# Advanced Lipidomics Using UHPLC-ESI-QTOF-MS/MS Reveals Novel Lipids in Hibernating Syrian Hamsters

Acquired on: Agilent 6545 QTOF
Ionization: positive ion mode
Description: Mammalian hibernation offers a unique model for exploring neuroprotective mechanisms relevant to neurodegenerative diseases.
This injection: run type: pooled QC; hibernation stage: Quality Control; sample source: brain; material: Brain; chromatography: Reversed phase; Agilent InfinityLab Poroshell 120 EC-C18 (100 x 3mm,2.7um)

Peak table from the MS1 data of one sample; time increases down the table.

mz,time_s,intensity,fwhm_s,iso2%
341.304,252,5.8e3,4,-
359.316,252,5.0e3,5,-
536.371,252,1.5e3,5,-
601.474,252,9.0e2,138,-
365.303,253,4.2e3,5,-
382.441,253,1.9e3,40,-
393.296,253,1.5e3,19,-
593.443,253,8.8e2,8,-
552.403,254,4.2e3,6,-
525.426,254,2.3e3,6,-
310.310,254,1.0e3,6,-
512.478,255,1.4e3,5,-
615.486,255,1.0e3,130,-
571.430,255,9.5e2,38,-
526.431,256,4.3e3,293,-
455.384,257,5.8e3,5,-
369.384,257,3.8e3,83,-
578.417,257,3.1e3,5,-
341.397,257,9.3e2,58,-
1080.796,257,8.0e2,30,-
360.290,258,2.5e3,4,-
314.305,258,2.2e3,5,-
510.355,258,1.8e3,5,-
573.411,258,1.6e3,6,-
397.331,258,1.6e3,5,-
372.345,258,1.3e3,6,-
363.311,258,8.3e2,118,-
397.271,259,8.1e3,9,-
128.954,259,6.5e3,212,-
439.342,259,6.4e3,5,-
805.539,259,6.3e3,6,19
106.966,259,2.2e3,39,-
742.634,259,2.1e3,4,-
140.068,259,1.1e3,9,-
821.515,259,1.1e3,8,-
532.385,259,1.0e3,5,-
167.033,259,9.6e2,6,-
414.358,259,9.2e2,6,-
545.304,259,9.1e2,4,-
196.181,259,8.9e2,116,-
351.326,259,8.3e2,6,-
226.988,259,8.2e2,16,-
653.223,259,8.2e2,4,-
149.023,260,9.1e3,7,-
747.592,260,6.0e3,5,-
783.663,260,5.8e3,9,13
463.301,260,3.1e3,4,-
267.269,260,2.9e3,5,-
457.285,260,2.6e3,6,-
279.159,260,2.2e3,7,-
746.593,260,1.6e3,4,-
769.573,260,1.6e3,5,-
529.232,260,1.5e3,5,-
104.992,260,1.2e3,43,-
782.665,260,1.2e3,9,-
485.283,260,1.0e3,6,-
268.998,260,9.4e2,26,-
113.133,260,9.4e2,9,-
465.389,261,9.5e2,6,-
838.555,261,8.4e2,19,-
870.558,261,8.2e2,10,-
558.353,261,8.0e2,5,-
142.123,262,6.5e3,384,-
536.371,262,3.3e3,6,-
395.305,262,3.2e3,9,-
481.400,262,2.9e3,5,-
409.321,262,2.8e3,9,-
423.338,262,2.6e3,9,-
398.275,262,2.1e3,9,-
358.368,262,1.2e3,52,-
702.535,262,1.1e3,150,-
992.743,262,9.2e2,7,-
399.271,262,7.8e2,7,-
367.336,263,2.8e3,6,-
188.968,263,1.7e3,60,-
385.345,263,1.5e3,12,-
184.170,263,1.5e3,252,-
407.313,264,2.6e3,4,-
401.384,264,1.6e3,5,-
370.387,264,1.4e3,54,-
311.305,264,1.3e3,6,-
101.060,264,1.2e3,13,-
814.524,264,1.1e3,35,-
259.190,264,1.1e3,13,-
948.718,264,1.1e3,15,-
832.529,264,1.1e3,27,-
111.045,264,9.9e2,13,-
816.538,264,8.8e2,24,-
429.369,265,4.6e3,6,-
393.296,265,3.0e3,17,-
461.398,265,1.9e3,4,-
527.435,265,1.8e3,161,-
497.425,265,1.3e3,83,-
548.478,265,1.1e3,4,-
388.341,265,9.3e2,18,-
129.055,265,8.9e2,16,-
401.342,266,7.7e3,5,-
165.055,266,9.8e2,34,-
336.289,266,9.5e2,4,-
796.512,266,9.1e2,34,-
904.692,267,1.1e3,10,-
923.572,268,2.4e3,5,-
616.051,268,2.0e3,4,-
462.290,268,9.3e2,14,-
573.411,269,1.2e3,4,-
562.386,269,9.6e2,5,-
371.163,269,8.7e2,138,-
413.266,270,1.8e3,54,-
521.431,270,1.4e3,5,-
822.526,270,1.2e3,16,-
860.666,270,1.1e3,14,-
463.316,272,8.3e2,170,-
472.411,273,1.9e3,5,-
816.639,273,1.3e3,11,-
1064.034,273,9.3e2,6,-
657.235,273,7.9e2,6,-
1097.509,273,7.6e2,5,-
672.433,274,1.2e3,4,-
1075.526,274,7.9e2,5,-
531.371,275,2.4e3,4,-
748.547,275,1.5e3,8,-
764.540,275,1.3e3,10,-
473.318,275,1.1e3,5,-
772.613,275,1.1e3,36,-
603.451,276,4.1e3,5,-
545.399,276,1.2e3,5,-
567.379,276,1.1e3,5,-
507.414,276,7.7e2,4,-
494.360,277,1.2e3,5,-
798.527,277,1.1e3,20,-
416.372,278,7.6e2,54,-
153.139,279,3.2e3,240,-
824.523,279,1.3e3,32,-
547.367,279,1.2e3,6,-
178.127,279,8.9e2,18,-
629.467,280,1.6e3,5,-
167.154,280,1.2e3,174,-
728.586,280,1.1e3,36,-
491.383,281,1.0e3,14,-
228.179,281,9.9e2,51,-
786.526,281,7.6e2,15,-
369.429,283,7.1e3,54,-
934.639,283,2.7e3,3,-
790.558,283,2.2e3,11,-
975.665,283,2.0e3,4,-
684.562,283,1.3e3,15,-
581.453,284,1.4e3,6,-
230.957,284,1.0e3,131,-
822.563,285,2.8e3,10,-
400.344,285,1.1e3,85,-
774.563,286,2.0e3,15,-
399.349,286,1.3e3,51,-
356.352,286,1.1e3,5,-
640.536,287,1.4e3,15,-
370.432,287,1.1e3,51,-
885.546,287,1.0e3,5,-
367.335,287,1.0e3,6,-
541.451,287,8.7e2,106,-
820.542,288,1.0e3,10,-
838.554,289,1.2e3,17,32
440.420,290,1.1e3,5,-
772.548,290,1.1e3,14,-
382.368,290,1.0e3,5,-
817.259,290,9.1e2,4,-
762.506,291,2.2e3,10,-
848.579,291,1.8e3,15,-
596.509,291,1.3e3,33,-
798.563,292,4.3e3,6,28
814.557,292,2.0e3,6,-
477.368,293,3.1e3,48,-
834.528,293,2.1e3,23,-
420.319,293,1.2e3,49,-
864.574,293,9.4e2,14,-
710.443,293,9.2e2,4,-
796.547,294,1.3e3,7,-
778.501,294,9.5e2,12,-
754.502,295,7.8e2,12,-
419.315,296,3.7e3,48,-
552.483,296,1.5e3,14,-
940.466,296,1.5e3,5,-
840.572,296,1.4e3,7,-
951.459,296,9.7e2,9,-
962.448,296,9.3e2,7,-
824.577,297,2.6e3,5,-
788.522,297,2.0e3,16,-
849.507,297,1.8e3,5,-
738.506,297,1.6e3,5,-
580.433,297,1.4e3,5,-
889.498,297,1.1e3,5,-
178.126,297,9.9e2,52,-
441.297,297,7.9e2,46,-
396.395,298,2.4e3,5,-
105.029,298,1.3e3,202,-
360.323,298,7.9e2,4,-
1086.046,299,3.7e3,5,-
1108.030,299,2.8e3,5,-
1119.020,299,2.4e3,6,-
1097.037,299,2.2e3,6,-
1130.010,299,1.9e3,4,-
1141.001,299,1.5e3,8,-
112.112,299,9.1e2,193,-
521.432,300,1.1e3,6,-
606.449,300,1.1e3,5,-
508.457,301,1.5e3,42,-
1065.041,302,7.2e3,5,-
657.235,302,6.7e3,8,8
1098.015,302,5.1e3,4,-
764.523,302,2.6e3,7,-
802.594,302,2.4e3,8,19
1130.991,302,1.4e3,4,-
815.561,302,1.3e3,6,-
1494.826,302,1.1e3,6,47
804.516,302,1.0e3,45,-
1472.844,302,9.0e2,5,-
529.422,302,8.6e2,53,-
654.577,302,8.6e2,8,-
1087.025,303,6.0e3,4,-
1109.006,303,4.6e3,5,-
1076.032,303,3.9e3,6,-
1119.997,303,3.4e3,5,-
571.397,303,1.4e3,5,-
1213.968,303,9.1e2,5,-
638.582,304,9.1e2,7,-
202.217,304,7.9e2,176,-
520.484,305,3.1e3,5,-
462.431,305,9.0e2,6,-
409.328,306,8.3e3,4,-
423.346,306,3.2e3,5,-
425.303,306,1.8e3,5,-
464.430,306,1.6e3,47,-
481.400,306,1.4e3,5,-
387.348,306,1.1e3,5,-
404.373,306,7.9e2,5,-
130.159,307,5.6e3,328,-
760.551,307,8.0e2,6,-
746.512,309,1.8e3,9,-
819.593,309,8.6e2,27,-
493.416,309,7.8e2,34,-
133.086,311,8.2e2,29,-
818.590,312,1.6e3,27,-
521.431,312,1.6e3,6,-
780.517,313,1.2e3,22,-
575.397,313,7.7e2,5,-
532.483,314,2.4e3,5,-
420.405,314,1.2e3,25,-
461.431,314,1.0e3,41,-
764.522,315,2.3e3,14,-
445.371,315,1.7e3,5,-
143.125,316,7.9e2,211,-
772.527,317,2.4e3,11,-
722.510,317,1.8e3,63,-
880.512,318,6.5e3,10,-
802.595,318,2.1e3,10,-
902.493,319,1.8e3,11,-
488.395,319,1.3e3,38,-
924.475,319,1.0e3,9,-
621.487,319,8.0e2,4,-
213.009,320,1.4e3,171,-
508.483,321,1.7e3,5,-
241.004,321,1.7e3,193,-
748.528,322,4.2e3,6,13
774.563,322,3.4e3,11,-
520.484,322,2.1e3,5,-
568.458,322,1.7e3,6,-
860.543,322,8.9e2,5,-
962.481,323,1.7e3,6,-
973.471,323,1.4e3,6,-
951.491,323,1.3e3,5,-
984.460,323,1.2e3,8,-
940.499,323,1.2e3,6,-
760.549,324,1.4e3,12,-
631.483,326,4.7e3,5,-
476.446,326,2.5e3,6,-
597.488,326,1.9e3,6,-
1544.866,326,1.7e3,6,-
1566.847,326,1.5e3,6,53
786.525,326,1.1e3,4,-
366.139,326,9.5e2,7,-
595.412,326,8.2e2,5,-
1004.459,326,7.7e2,4,-
919.494,327,3.1e3,9,-
477.392,327,1.1e3,5,-
814.558,329,1.8e3,6,-
856.513,329,1.7e3,12,28
711.494,329,1.5e3,6,-
621.427,329,1.1e3,6,-
699.246,329,8.4e2,5,-
657.498,330,4.4e3,6,-
836.541,330,1.0e3,7,-
599.447,330,9.9e2,6,-
647.503,330,8.1e2,14,-
1057.430,331,2.2e3,6,-
409.321,331,2.1e3,11,-
395.305,331,1.8e3,14,-
443.305,331,1.6e3,13,-
274.092,331,1.5e3,7,-
850.595,331,1.3e3,11,-
298.347,331,1.2e3,106,-
744.555,331,1.2e3,6,-
726.542,331,9.9e2,7,-
1181.750,332,8.8e3,6,26
952.467,332,8.7e3,7,-
1203.732,332,7.5e3,6,23
963.458,332,7.1e3,7,-
974.449,332,3.3e3,7,-
930.484,332,2.4e3,12,-
728.603,332,2.2e3,6,-
865.548,332,1.6e3,4,-
1046.439,332,1.4e3,6,-
423.337,332,1.4e3,14,-
1384.828,332,1.2e3,6,-
292.103,332,1.2e3,8,-
971.444,332,9.5e2,6,-
921.481,332,9.2e2,9,-
1163.740,332,8.6e2,5,-
454.155,332,8.5e2,4,-
960.452,332,8.5e2,7,-
437.351,332,8.4e2,12,-
985.441,332,8.0e2,4,-
1546.876,332,7.7e2,11,-
1152.403,333,7.9e2,10,-
505.397,334,4.7e3,46,-
824.541,334,9.6e2,9,-
700.572,335,2.9e3,5,-
798.563,335,1.5e3,8,-
722.553,335,1.3e3,5,-
742.582,335,1.2e3,5,-
469.328,335,9.6e2,43,-
509.431,336,3.1e3,6,-
309.228,336,1.1e3,23,-
780.522,336,8.7e2,8,-
808.546,336,8.3e2,21,-
790.538,337,3.8e3,12,-
748.528,337,3.4e3,11,-
138.128,337,2.2e3,174,-
506.401,337,2.0e3,41,-
830.530,337,1.0e3,14,-
840.573,337,8.3e2,8,-
623.503,338,1.8e3,7,-
842.589,338,1.2e3,7,-
447.347,339,3.6e3,43,-
826.594,339,2.0e3,7,-
508.483,339,1.2e3,6,-
812.542,339,1.1e3,6,-
795.517,339,8.3e2,6,-
178.125,340,1.2e3,22,-
226.134,340,9.6e2,152,-
171.155,340,8.9e2,127,-
1472.845,340,8.0e2,6,-
1494.827,341,1.0e3,6,-
796.544,342,9.5e2,5,-
738.506,342,9.4e2,5,-
534.499,343,9.0e3,6,7
476.446,343,2.0e3,6,-
824.577,343,1.8e3,6,-
124.112,344,1.9e3,231,-
806.534,345,2.5e3,11,-
427.381,345,1.1e3,12,-
766.537,346,3.8e3,8,22
726.587,346,3.5e3,6,22
485.432,346,2.4e3,7,-
748.568,346,1.7e3,5,-
850.509,346,1.1e3,6,-
468.453,346,9.5e2,7,-
828.515,346,8.8e2,12,-
708.576,346,8.2e2,5,-
804.609,347,1.2e3,8,-
1100.062,347,9.4e2,5,-
1122.546,347,8.5e2,6,-
726.542,348,1.3e3,7,-
425.366,348,1.3e3,96,-
489.404,348,1.0e3,6,-
425.339,349,3.5e3,5,-
385.346,349,2.8e3,5,-
469.365,349,2.0e3,7,-
764.523,349,1.4e3,11,-
828.691,349,1.3e3,4,-
804.517,349,7.9e2,14,-
103.131,350,2.3e3,172,-
367.336,350,1.4e3,7,-
883.532,351,4.9e3,6,18
905.514,351,4.8e3,6,20
927.496,351,2.2e3,7,25
126.111,351,1.9e3,262,-
782.533,351,1.9e3,19,-
163.968,351,1.1e3,128,-
1079.055,351,8.7e2,7,-
744.555,351,8.5e2,10,-
900.558,352,2.1e3,7,-
1101.040,352,8.5e2,8,-
748.528,354,2.3e3,10,-
112.095,354,1.3e3,220,-
562.566,354,9.6e2,26,-
608.466,354,8.5e2,9,-
340.357,355,4.6e3,6,-
697.524,355,1.1e3,6,-
788.521,355,8.5e2,10,-
698.527,355,7.8e2,8,-
826.594,356,1.1e3,11,-
612.556,357,1.3e3,31,-
